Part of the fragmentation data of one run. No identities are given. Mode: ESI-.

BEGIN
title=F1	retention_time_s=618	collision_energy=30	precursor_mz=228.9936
Product m/z,Abund
112.984,100
182.988,44
68.995,16
62.072,6
132.991,6
89.066,5
97.878,4
224.819,4
END

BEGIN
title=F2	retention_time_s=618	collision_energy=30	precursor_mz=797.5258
Product m/z,Abund
112.984,100
214.943,35
68.995,31
305.248,12
708.122,11
476.735,9
428.061,9
128.135,9
98.868,9
743.501,8
END

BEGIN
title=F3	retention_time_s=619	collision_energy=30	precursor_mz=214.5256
Product m/z,Abund
143.471,100
160.420,88
113.379,76
155.172,72
195.628,70
89.199,67
60.012,66
112.331,65
END

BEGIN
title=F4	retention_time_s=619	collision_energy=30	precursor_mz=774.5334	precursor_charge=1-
Product m/z,Abund
251.201,100
253.217,98
281.249,83
282.252,76
255.233,45
302.829,30
267.233,18
279.232,10
235.202,8
712.584,8
END

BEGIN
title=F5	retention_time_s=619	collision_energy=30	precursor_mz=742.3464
Product m/z,Abund
212.962,100
212.974,50
302.828,35
280.997,30
239.247,28
113.915,27
298.957,27
422.651,27
480.734,27
51.904,26
END

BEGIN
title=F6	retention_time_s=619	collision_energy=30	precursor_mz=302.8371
Product m/z,Abund
176.015,100
279.206,99
218.789,92
92.023,88
116.020,80
152.847,77
END

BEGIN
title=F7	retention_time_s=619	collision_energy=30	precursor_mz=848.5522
Product m/z,Abund
302.840,100
702.094,56
514.536,43
88.889,39
783.970,38
542.707,35
310.283,35
293.071,35
108.132,34
207.206,34
END

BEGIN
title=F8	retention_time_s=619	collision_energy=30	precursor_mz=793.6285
Product m/z,Abund
302.829,100
112.984,35
62.070,28
702.054,27
77.923,24
461.781,23
161.047,21
702.131,21
END

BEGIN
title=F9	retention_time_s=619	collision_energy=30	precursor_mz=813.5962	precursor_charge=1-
Product m/z,Abund
112.985,100
302.826,89
68.995,39
702.890,33
304.235,28
241.217,23
122.104,23
480.502,22
158.073,22
303.233,21
END

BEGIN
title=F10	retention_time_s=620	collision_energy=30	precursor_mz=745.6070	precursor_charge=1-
Product m/z,Abund
279.233,100
253.217,85
281.248,45
255.233,40
302.829,19
393.653,19
679.520,18
327.965,17
593.910,16
652.921,16
END

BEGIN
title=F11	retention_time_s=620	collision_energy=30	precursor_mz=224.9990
Product m/z,Abund
111.005,100
224.998,76
181.007,37
130.992,26
204.989,22
189.874,18
62.082,18
148.946,17
75.078,16
70.024,14
END

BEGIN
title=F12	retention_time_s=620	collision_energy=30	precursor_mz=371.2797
Product m/z,Abund
302.827,100
62.087,30
300.033,27
173.007,26
239.215,22
185.012,21
END

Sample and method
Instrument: Thermo Q Exactive HF-X Orbitrap
Method: data-dependent MS2, negative mode
Run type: pooled QC
This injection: material: Hep3B Cells; chromatography: Reversed phase; Thermo Accucore C30 (150 x 2.1mm,2.6um)
Dataset: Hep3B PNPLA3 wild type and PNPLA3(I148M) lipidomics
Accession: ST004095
